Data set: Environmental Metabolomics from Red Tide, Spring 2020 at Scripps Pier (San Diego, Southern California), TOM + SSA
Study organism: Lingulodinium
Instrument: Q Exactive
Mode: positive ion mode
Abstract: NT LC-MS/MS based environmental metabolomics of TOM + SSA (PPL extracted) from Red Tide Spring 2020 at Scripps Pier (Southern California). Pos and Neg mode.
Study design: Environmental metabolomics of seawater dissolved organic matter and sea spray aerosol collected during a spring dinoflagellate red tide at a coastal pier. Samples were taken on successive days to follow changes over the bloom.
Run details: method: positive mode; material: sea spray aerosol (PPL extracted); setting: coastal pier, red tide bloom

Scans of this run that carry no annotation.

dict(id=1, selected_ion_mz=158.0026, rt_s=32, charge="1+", peak_mz=np.array([125.0027, 106.9923, 97.0081, 78.9976, 158.0028]), i=np.array([100, 94, 55, 22, 3]))

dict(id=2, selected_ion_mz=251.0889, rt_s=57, peak_mz=np.array([251.0891, 99.0447, 233.1162, 233.0426, 95.0496, 205.1223, 205.0859, 135.0807, 233.0804, 191.0703, 111.0444, 145.1010, 198.0841, 193.0856, 163.0749, 191.1067, 105.0701, 109.0651, 207.0998, 151.0753, 81.0703, 100.0478, 149.0589, 121.0653, 205.0477, 119.0856, 177.0908, 170.0892, 107.0858, 93.0706, 91.0546, 149.0957, 121.1012, 112.0477, 123.0802, 81.0339]), i=np.array([100, 3, 3, 3, 2, 2, 2, 2, 2, 2, 2, 2, 2, 2, 2, 1, 1, 1, 1, 1, 1, 1, 1, 1, 1, 1, 1, 1, 1, 1, 1, 1, 1, 1, 1, 1]))

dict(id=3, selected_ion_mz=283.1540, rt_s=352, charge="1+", peak_mz=np.array([265.1438, 247.1334, 140.0707, 219.1381, 99.0446, 283.1524, 123.0806, 109.0652, 205.1224, 119.0495, 95.0861, 107.0859, 159.1169, 97.0653, 149.0963, 121.1014, 93.0704, 113.0601, 137.0961, 237.1482, 119.0858, 81.0705, 95.0496, 145.1011, 135.0806, 151.0752, 223.1326, 111.0808, 165.0911, 133.1012, 139.0755, 210.1487, 179.1066, 163.1119, 201.1275, 125.0599]), i=np.array([100, 87, 83, 75, 61, 61, 55, 54, 51, 51, 44, 43, 41, 41, 40, 40, 38, 38, 37, 37, 36, 36, 36, 35, 34, 33, 33, 33, 32, 32, 32, 31, 31, 31, 31, 30]))

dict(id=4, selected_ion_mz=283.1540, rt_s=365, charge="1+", peak_mz=np.array([210.1490, 265.1438, 247.1334, 219.1382, 99.0445, 283.1529, 205.1225, 109.0651, 107.0859, 123.0806, 95.0860, 93.0704, 247.1698, 113.0600, 121.1014, 111.0808, 81.0705, 159.1169, 135.0806, 109.1015, 95.0497, 237.1483, 149.0961, 119.0858, 145.1013, 223.1326, 165.0909, 265.1800, 163.1117, 119.0494, 139.0753, 137.0962, 151.0753, 125.0599, 97.0653, 111.0444]), i=np.array([100, 93, 85, 68, 66, 64, 57, 55, 54, 54, 52, 49, 47, 42, 41, 41, 41, 40, 38, 38, 37, 37, 37, 37, 37, 37, 36, 36, 35, 35, 35, 34, 34, 34, 33, 32]))

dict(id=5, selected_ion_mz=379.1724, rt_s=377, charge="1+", peak_mz=np.array([379.1732, 99.0445, 109.0652, 95.0496, 361.2460, 113.0601, 123.0808, 263.1277, 151.0754, 97.0653, 125.0600, 111.0443, 135.0807, 139.0756, 107.0859, 361.1648, 93.0704, 319.1522, 127.0756, 83.0498, 165.0910, 95.0861, 153.0545, 85.0653, 121.0651, 111.0808, 281.1386, 209.0795, 149.0960, 153.0913, 81.0706, 119.0861, 193.0851, 210.1092, 179.0695, 167.0700]), i=np.array([100, 14, 10, 10, 10, 9, 9, 8, 7, 7, 7, 7, 7, 6, 6, 6, 6, 6, 6, 5, 5, 5, 5, 5, 5, 5, 5, 5, 5, 5, 5, 4, 4, 4, 4, 4]))

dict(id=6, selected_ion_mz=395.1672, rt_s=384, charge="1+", peak_mz=np.array([395.1680, 99.0445, 113.0601, 109.0652, 97.0653, 95.0496, 125.0600, 139.0755, 123.0807, 111.0444, 111.0808, 107.0859, 93.0704, 81.0705, 83.0498, 95.0859, 127.0756, 137.0599, 151.0753, 153.0911, 165.0903, 167.0707, 155.0701, 335.1478, 121.0651, 85.0655, 135.0807, 121.1013, 181.0857, 149.0965, 137.0962, 141.0541, 207.1001, 79.0550, 193.0852, 169.0868]), i=np.array([100, 35, 26, 25, 25, 24, 23, 22, 20, 20, 19, 19, 19, 19, 18, 18, 16, 16, 15, 15, 15, 15, 14, 14, 14, 13, 13, 13, 12, 12, 12, 12, 12, 12, 11, 11]))

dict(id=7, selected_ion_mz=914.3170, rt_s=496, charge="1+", peak_mz=np.array([393.0864, 449.1489, 337.0237, 83.0498]), i=np.array([100, 48, 42, 4]))

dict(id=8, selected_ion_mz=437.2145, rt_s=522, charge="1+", peak_mz=np.array([99.0445, 95.0861, 107.0859, 109.0653, 81.0704, 95.0498, 109.1018, 111.0809, 97.0652, 113.0602, 93.0705, 123.0807, 127.0756, 437.2141, 85.0654, 125.0962, 139.0756, 137.0961, 121.1014, 153.0913, 135.0806, 141.0908, 83.0499, 151.0755, 119.0860, 125.0600, 99.0812, 105.0702, 135.1175, 111.0449, 101.0607, 133.1018, 165.0917, 79.0552, 149.0970, 167.0710]), i=np.array([100, 98, 94, 93, 89, 88, 84, 84, 81, 81, 73, 70, 69, 67, 67, 61, 58, 58, 58, 54, 53, 51, 50, 49, 47, 47, 46, 43, 39, 39, 39, 38, 38, 38, 38, 37]))

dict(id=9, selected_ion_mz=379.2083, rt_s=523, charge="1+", peak_mz=np.array([379.2093, 99.0446, 95.0861, 81.0704, 113.0601, 123.0810, 111.0807, 109.1015, 109.0652, 93.0706, 97.0653, 125.0963, 95.0498, 121.1015, 107.0860, 83.0497, 119.0860, 127.0755, 85.0654, 125.0600, 141.0910, 139.0755, 111.0445, 137.0965, 79.0547, 135.0804, 105.0703, 151.0756, 121.0651, 99.0811, 153.0913, 165.0912, 133.1013, 123.1169, 149.0963, 163.1116]), i=np.array([100, 28, 24, 23, 23, 23, 22, 21, 20, 20, 19, 18, 18, 18, 18, 17, 17, 16, 16, 15, 14, 13, 13, 13, 12, 12, 12, 12, 11, 11, 11, 11, 10, 10, 10, 9]))

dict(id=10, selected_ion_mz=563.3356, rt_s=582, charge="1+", peak_mz=np.array([95.0860, 119.0859, 109.1015, 81.0706, 133.1014, 93.0705, 107.0859, 201.0682, 147.0806, 105.0703, 121.1015, 165.0909, 143.0856, 161.0961, 207.1013, 95.0497, 189.0911, 123.0809, 131.0856, 207.1747, 145.1014, 135.1169, 109.0652, 189.1640, 149.0963, 99.0447, 79.0550, 111.0808, 97.0653, 147.1170, 137.0963, 243.0790, 125.0964, 183.1021, 279.0981, 83.0498]), i=np.array([100, 90, 88, 76, 75, 73, 72, 70, 64, 62, 59, 59, 55, 54, 54, 52, 52, 50, 49, 49, 48, 45, 44, 44, 43, 43, 42, 41, 40, 39, 39, 36, 36, 35, 35, 34]))

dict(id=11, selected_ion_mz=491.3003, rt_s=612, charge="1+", peak_mz=np.array([413.2320, 121.0651, 491.2975, 105.0704, 93.0704, 231.1379, 95.0860, 185.1326, 81.0705, 395.2217, 431.2420, 203.1430, 213.1274, 147.1169, 79.0548, 107.0859, 319.1545, 95.0497, 121.1015, 149.0594, 123.0807, 107.0495, 135.0805, 91.0548, 109.1015, 145.1013, 119.0858, 109.0652, 133.1015, 163.1117, 135.1169, 189.1276, 125.0598, 161.1324, 133.0650, 377.2107]), i=np.array([100, 96, 89, 84, 82, 78, 75, 74, 73, 71, 70, 70, 67, 64, 61, 58, 56, 55, 55, 50, 48, 48, 48, 47, 46, 46, 46, 44, 44, 43, 42, 41, 41, 41, 40, 39]))

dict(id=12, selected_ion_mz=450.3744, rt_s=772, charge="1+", peak_mz=np.array([324.2323, 450.3706, 198.0915, 85.1018]), i=np.array([100, 61, 53, 11]))

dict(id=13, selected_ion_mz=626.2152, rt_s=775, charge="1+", peak_mz=np.array([355.0700, 299.0617, 285.0096, 91.0579, 223.0637, 359.0285, 225.0429, 371.1013, 268.9784, 429.0884, 167.0555, 281.0510, 373.0807, 303.0201, 227.0219, 149.0450, 297.0815, 105.0704, 283.0307, 239.0953, 445.1192, 341.0172, 342.9980, 266.9987, 114.0734, 324.9873, 221.0853]), i=np.array([100, 63, 56, 55, 41, 35, 34, 27, 15, 13, 12, 11, 11, 9, 9, 8, 6, 6, 6, 5, 4, 4, 4, 3, 3, 2, 2]))

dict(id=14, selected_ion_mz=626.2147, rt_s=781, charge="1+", peak_mz=np.array([355.0699, 299.0616, 91.0579, 285.0096, 223.0636, 225.0429, 359.0287, 371.1010, 268.9784, 167.0554, 429.0889, 239.0950, 281.0513, 373.0806, 303.0200, 149.0450, 227.0219, 283.0299, 297.0798, 221.0845, 341.0171, 241.0918, 105.0703, 342.9977, 445.1200, 240.0946, 295.1032, 301.0592, 227.0414, 266.9977, 114.0734, 93.0368, 324.9866, 226.0431, 75.0265, 300.0627]), i=np.array([100, 73, 66, 60, 45, 45, 34, 27, 16, 15, 15, 12, 11, 11, 9, 9, 8, 6, 6, 5, 5, 5, 4, 4, 3, 3, 3, 3, 3, 3, 3, 2, 2, 2, 2, 2]))

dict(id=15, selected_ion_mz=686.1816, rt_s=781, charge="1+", peak_mz=np.array([355.0699, 299.0619, 225.0430, 285.0096, 223.0636, 91.0579, 371.1015, 359.0281, 373.0802, 281.0513, 429.0890, 283.0299, 227.0217, 268.9787, 297.0829, 303.0205, 167.0567, 267.0004, 341.0192, 149.0459]), i=np.array([100, 99, 42, 42, 42, 36, 15, 15, 12, 12, 12, 11, 10, 10, 9, 8, 4, 3, 2, 2]))

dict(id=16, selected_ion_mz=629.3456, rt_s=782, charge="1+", peak_mz=np.array([291.1414, 235.0788, 387.0851, 365.2147, 331.0224, 309.1519, 179.0163, 263.1463, 274.9594, 303.0265, 253.0894, 197.0269, 207.0837, 259.1687, 239.0560, 333.2443, 461.1588, 262.1382]), i=np.array([100, 80, 65, 37, 20, 14, 14, 4, 4, 3, 3, 3, 3, 2, 2, 2, 2, 2]))

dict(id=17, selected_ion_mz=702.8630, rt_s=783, peak_mz=np.array([226.9517, 158.9642, 90.9772, 362.9256, 294.9401, 430.9159, 691.2214, 91.9480, 563.8030, 451.8545, 587.1301]), i=np.array([100, 53, 43, 18, 5, 5, 3, 2, 2, 2, 2]))

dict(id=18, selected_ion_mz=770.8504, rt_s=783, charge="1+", peak_mz=np.array([226.9516, 158.9641, 90.9772, 362.9265, 430.9143, 294.9392]), i=np.array([100, 63, 52, 12, 6, 2]))

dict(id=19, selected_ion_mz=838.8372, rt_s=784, peak_mz=np.array([226.9516, 158.9642, 362.9264, 90.9772, 430.9140, 294.9390, 498.9009]), i=np.array([100, 35, 30, 24, 21, 6, 2]))
